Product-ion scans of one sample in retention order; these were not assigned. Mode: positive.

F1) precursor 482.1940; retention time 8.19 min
(325.147,100.0)
(135.081,91.1)
(325.161,58.4)
(419.186,45.6)
(300.181,22.8)
(172.097,13.5)
(391.245,13.5)
(359.104,13.0)
(225.144,12.5)
(235.130,11.5)
(468.463,11.5)
(223.143,11.3)
(389.170,11.0)
(389.189,11.0)
(295.132,10.8)
(420.333,10.8)
(169.130,10.3)
(334.168,10.3)
(441.225,10.3)
(283.095,10.0)
(420.188,10.0)
(191.068,9.8)
(345.185,9.8)
(353.131,9.8)
(401.169,9.8)
(377.106,9.0)
(443.839,9.0)
(259.170,8.8)

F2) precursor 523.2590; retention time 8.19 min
(271.143,100.0)
(237.109,72.5)
(507.264,72.0)
(290.212,70.7)
(295.127,69.3)
(190.139,66.6)
(452.328,58.7)
(121.063,56.0)
(126.068,53.3)
(178.145,52.0)
(206.110,50.6)
(455.285,50.6)
(442.216,49.3)
(426.273,48.0)
(417.197,45.3)
(342.161,44.0)
(366.149,44.0)
(433.237,44.0)
(341.298,42.7)
(395.231,42.7)
(506.290,42.7)
(136.082,40.0)
(364.244,40.0)
(435.228,40.0)
(480.318,40.0)
(311.252,38.7)
(418.181,38.7)
(488.322,38.7)

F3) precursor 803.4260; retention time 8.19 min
(552.250,100.0)
(803.430,48.7)
(437.184,38.7)
(553.253,13.4)
(438.181,12.3)
(713.487,10.6)
(478.215,9.9)
(723.212,8.2)
(553.269,7.8)
(487.983,7.7)
(786.431,7.7)
(439.184,6.8)
(536.226,6.5)
(569.315,5.8)
(688.371,5.7)
(274.136,5.4)
(477.306,5.4)
(341.747,5.2)
(383.209,5.2)
(649.402,5.2)
(723.753,4.9)
(317.160,4.6)
(525.333,4.6)
(279.136,4.4)
(463.194,4.4)
(782.090,4.3)
(409.194,4.1)
(706.856,4.1)

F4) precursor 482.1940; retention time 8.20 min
(135.081,100.0)
(325.148,37.3)
(419.198,18.6)
(419.179,17.6)
(326.147,12.2)
(482.187,11.7)
(133.044,11.3)
(465.375,9.0)
(259.144,8.2)
(212.116,8.1)
(464.312,7.3)
(179.073,6.9)
(208.071,6.9)
(311.188,6.9)
(409.268,6.7)
(198.132,6.6)
(107.050,6.3)
(308.098,6.1)
(436.292,5.9)
(441.234,5.9)
(255.112,5.8)
(112.050,5.6)
(434.729,5.6)
(132.103,5.5)
(221.113,5.5)
(424.232,5.3)
(110.028,5.2)
(155.121,5.2)

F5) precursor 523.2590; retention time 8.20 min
(383.065,100.0)
(241.157,88.6)
(221.092,87.1)
(506.325,81.4)
(265.115,78.5)
(255.235,77.1)
(519.706,74.3)
(233.121,64.3)
(351.155,64.3)
(199.096,61.4)
(307.197,60.0)
(441.308,60.0)
(149.091,58.6)
(505.319,58.6)
(278.176,57.1)
(451.293,55.7)
(178.096,51.4)
(337.215,51.4)
(349.125,50.0)
(185.007,48.6)
(197.110,48.6)
(263.239,47.1)
(282.104,47.1)
(367.211,47.1)
(243.068,45.7)
(384.174,45.7)
(204.153,44.3)
(448.329,44.3)

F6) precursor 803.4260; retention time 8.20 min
(552.251,100.0)
(437.182,65.9)
(803.432,40.5)
(553.248,13.6)
(438.185,10.0)
(396.211,9.9)
(775.894,9.9)
(313.022,9.6)
(664.305,9.4)
(731.900,8.7)
(751.846,8.5)
(135.084,8.1)
(625.768,8.1)
(794.911,8.1)
(745.344,7.4)
(274.118,7.0)
(553.266,6.8)
(217.124,6.4)
(366.106,6.3)
(639.778,6.3)
(481.764,6.1)
(486.735,6.1)
(611.189,6.1)
(409.193,5.9)
(642.776,5.5)
(133.096,5.3)
(424.195,5.2)
(439.184,5.2)

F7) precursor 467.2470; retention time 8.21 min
(354.190,100.0)
(355.194,9.4)
(254.139,7.4)
(254.148,2.9)

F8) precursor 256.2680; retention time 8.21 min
(171.105,100.0)
(198.126,87.3)
(211.052,85.7)
(79.059,82.6)
(184.114,82.6)
(107.088,76.2)
(157.067,76.2)
(109.107,74.6)
(173.055,61.9)
(123.034,58.7)
(155.064,57.2)
(157.095,57.2)
(169.042,52.4)
(85.098,46.0)
(172.121,46.0)
(110.105,44.4)
(153.064,44.4)
(160.068,44.4)
(116.117,42.8)
(225.067,39.7)
(121.098,38.1)
(173.994,38.1)
(200.140,38.1)
(209.095,38.1)
(120.047,36.5)
(223.128,36.5)
(226.170,36.5)
(141.067,34.9)

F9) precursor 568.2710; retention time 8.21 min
(568.277,100.0)
(411.176,57.6)
(522.248,34.2)
(539.244,34.2)
(523.281,32.8)
(551.348,30.6)
(460.754,29.9)
(509.254,29.9)
(218.155,28.4)
(486.140,27.7)
(364.153,27.0)
(440.164,27.0)
(507.333,27.0)
(193.118,26.2)
(253.221,24.8)
(527.046,24.8)
(395.217,24.1)
(518.778,24.1)
(291.199,23.8)
(163.096,22.6)
(236.131,22.6)
(192.137,21.1)
(234.171,21.1)
(329.147,21.1)
(425.220,21.1)
(525.273,20.2)
(155.094,19.7)
(200.104,19.7)

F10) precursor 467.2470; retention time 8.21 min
(354.190,100.0)
(254.138,12.4)
(355.193,11.1)

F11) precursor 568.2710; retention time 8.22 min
(454.164,100.0)
(479.287,72.7)
(508.285,72.7)
(264.174,62.4)
(301.149,47.0)
(551.365,47.0)
(297.108,46.1)
(534.338,46.1)
(449.157,41.9)
(144.072,41.0)
(510.295,40.2)
(532.782,38.5)
(524.435,37.6)
(275.022,35.0)
(314.276,34.2)
(410.220,34.2)
(177.107,32.5)
(207.075,32.5)
(527.298,32.5)
(417.172,31.6)
(479.118,31.6)
(309.227,30.8)
(481.249,30.8)
(140.072,29.9)
(173.093,29.9)
(232.112,28.2)
(233.162,28.2)
(257.124,28.2)

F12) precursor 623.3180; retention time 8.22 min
(335.187,100.0)
(509.160,92.7)
(605.397,90.6)
(578.711,81.8)
(496.188,76.4)
(555.269,74.6)
(493.236,72.7)
(265.144,69.1)
(221.126,67.3)
(349.076,67.3)
(353.177,67.3)
(583.842,65.5)
(591.858,65.5)
(610.852,65.5)
(137.018,63.7)
(293.146,63.7)
(113.061,61.8)
(341.672,61.8)
(284.229,60.0)
(594.791,58.2)
(580.734,56.4)
(462.773,52.7)
(505.268,52.7)
(231.103,49.1)
(364.181,49.1)
(402.224,49.1)
(471.223,49.1)
(576.222,49.1)

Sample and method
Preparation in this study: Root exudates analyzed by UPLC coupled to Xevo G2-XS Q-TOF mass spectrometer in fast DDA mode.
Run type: pooled QC
Title: CoverCrop RootExudates LCMS/MS DDA
